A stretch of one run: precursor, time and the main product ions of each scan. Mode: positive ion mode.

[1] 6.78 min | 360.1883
105.036 989
106.039 66
163.079 1000
164.082 83
179.005 36
197.016 78
215.028 123

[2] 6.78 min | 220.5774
77.042 96
95.050 150
105.036 899
106.039 59
117.005 59
148.993 43
150.987 313
160.994 171
164.964 30
167.002 36
168.998 110
179.005 398
197.016 669
209.031 34
211.033 38
212.990 81
215.027 1000

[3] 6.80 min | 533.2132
105.036 872
106.039 70
149.063 63
163.079 1000
164.082 109
197.017 98
215.027 148
301.116 265
319.055 93
362.136 711
363.138 81
381.109 132
399.121 576
400.123 125
503.149 853
504.152 260
521.158 235
522.166 76

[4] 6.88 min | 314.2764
86.063 140
104.073 34
105.036 399
106.039 48
149.063 1000
150.066 110

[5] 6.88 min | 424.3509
85.032 563
86.033 70
105.036 73
109.104 56
144.106 183
147.120 42
162.984 63
163.081 49
180.994 117
319.202 94
337.209 493
338.218 120
355.222 188
356.231 46
401.173 83
402.183 42
419.189 56
424.352 1000

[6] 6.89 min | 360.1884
105.036 806
106.040 45
163.079 1000
164.082 116

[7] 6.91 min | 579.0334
89.062 872
102.070 201
121.066 497
124.084 194
133.089 1000
144.081 428
147.084 215
165.095 279
166.094 412
177.116 595
247.211 729
291.240 318
365.145 252
366.147 381
407.215 354
451.238 516
495.269 402
539.300 186

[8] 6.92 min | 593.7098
85.104 209
89.062 570
121.067 275
124.084 143
133.089 1000
144.081 326
147.083 177
165.096 183
166.094 317
177.117 642
188.108 247
221.143 245
247.213 572
291.238 262
407.211 392
451.240 507
452.251 138
495.270 348

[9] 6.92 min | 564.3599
87.045 169
89.062 619
121.067 370
133.089 1000
144.080 586
147.083 179
165.094 219
175.093 175
177.116 582
247.210 531
291.237 266
407.213 488
451.237 523
495.264 306
561.412 559
561.503 285
562.419 234
562.502 209

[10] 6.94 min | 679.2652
133.089 41
247.212 31
337.112 442
338.115 80
365.144 1000
366.148 206
367.149 32

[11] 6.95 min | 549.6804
89.063 381
121.068 577
133.088 1000
144.081 243
147.083 244
165.094 316
177.117 533
247.212 766
251.091 202
277.101 225
291.238 357
337.114 911
337.210 510
338.116 306
407.210 397
451.239 658
495.267 345
525.306 220

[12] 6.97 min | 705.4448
89.062 54
121.067 28
133.089 105
144.081 40
165.095 27
166.094 33
177.118 46
247.212 77
291.238 53
365.145 591
366.148 111
407.213 31
451.242 43
495.270 21
702.430 71
702.936 56
703.439 29
705.441 1000

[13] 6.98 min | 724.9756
85.104 203
89.062 573
121.068 214
133.089 1000
144.080 214
147.084 167
165.096 142
166.094 402
177.117 598
188.109 185
221.145 256
247.212 635
248.215 155
291.238 589
365.145 632
407.214 209
451.242 169
495.269 140

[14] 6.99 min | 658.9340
87.046 127
89.062 604
121.067 328
133.089 1000
144.081 330
147.083 137
165.094 199
166.095 247
177.116 564
188.110 161
221.144 175
247.211 812
291.239 422
365.144 290
407.214 263
423.206 116
451.243 201
495.266 243

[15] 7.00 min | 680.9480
89.062 62
133.089 77
177.117 42
247.212 64
291.239 34
337.113 433
338.116 69
365.144 1000
366.148 214
367.150 41

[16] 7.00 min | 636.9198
87.048 167
89.062 787
121.067 461
133.089 1000
144.081 484
147.084 251
149.099 188
165.093 229
166.095 227
177.116 596
188.107 165
247.212 855
273.227 169
291.239 719
337.112 162
407.212 337
451.242 343
495.269 246

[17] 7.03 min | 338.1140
105.036 519
197.016 284
215.027 305
338.112 1000

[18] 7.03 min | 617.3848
89.061 36
121.067 32
133.087 58
144.081 34
166.094 41
247.209 72
291.235 32
319.230 61
337.110 35
451.238 37
475.999 33
478.001 47
540.016 90
558.028 50
614.373 132
614.872 70
615.373 32
617.382 1000

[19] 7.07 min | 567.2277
89.062 25
121.067 15
133.087 26
177.116 13
233.081 21
247.207 21
291.236 13
347.117 276
348.120 70
407.063 13
445.190 187
446.196 33
447.201 14
451.232 21
564.345 12
565.337 12
565.376 14
567.229 1000

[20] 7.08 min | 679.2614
337.109 455
338.113 118
365.141 1000
366.146 236
367.145 32

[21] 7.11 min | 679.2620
337.109 477
338.113 88
353.206 30
365.141 1000
366.145 216
371.213 43

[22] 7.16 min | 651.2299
336.183 57
337.109 1000
337.187 122
338.113 173
339.114 33
339.225 38
353.202 81
354.200 44
355.198 517
356.203 46
357.237 48
369.176 47
632.455 32

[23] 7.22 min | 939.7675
339.225 51
357.237 266
358.240 54
375.247 166
376.250 34
639.496 1000
640.500 415
641.501 91

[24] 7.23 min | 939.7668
339.225 54
357.236 281
358.239 53
375.247 181
376.251 38
639.496 1000
640.499 394
641.495 97

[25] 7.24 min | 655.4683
133.087 39
285.246 62
336.181 62
337.110 270
337.188 316
338.112 253
338.192 57
339.116 56
339.187 43
339.226 80
353.199 73
354.199 68
355.198 1000
356.201 211
357.236 149
373.205 42
375.245 47
653.344 185

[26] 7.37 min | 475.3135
472.302 81
473.351 1000
475.313 341

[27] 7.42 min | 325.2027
71.087 38
105.037 40
197.015 64
215.023 72
269.139 150
325.202 1000

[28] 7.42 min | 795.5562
133.086 9
365.141 8
501.267 29
502.269 5
792.603 5
795.554 1000

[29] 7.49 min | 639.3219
133.089 53
177.114 30
325.203 1000
326.206 178
337.109 751
338.112 156
355.220 65
373.231 35

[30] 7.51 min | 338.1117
109.103 86
133.107 70
142.161 143
154.126 160
161.067 71
197.013 111
215.024 119
247.092 75
251.084 86
280.268 577
281.269 99
298.277 1000
299.279 88
321.215 78
338.114 363

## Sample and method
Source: Homo sapiens
Acquired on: maXis
Preparation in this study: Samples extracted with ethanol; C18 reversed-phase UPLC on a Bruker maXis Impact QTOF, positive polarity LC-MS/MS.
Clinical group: healthy late preterm infant
Method: C18 RP-UPLC maXis Impact positive mode
Material: feces
MassIVE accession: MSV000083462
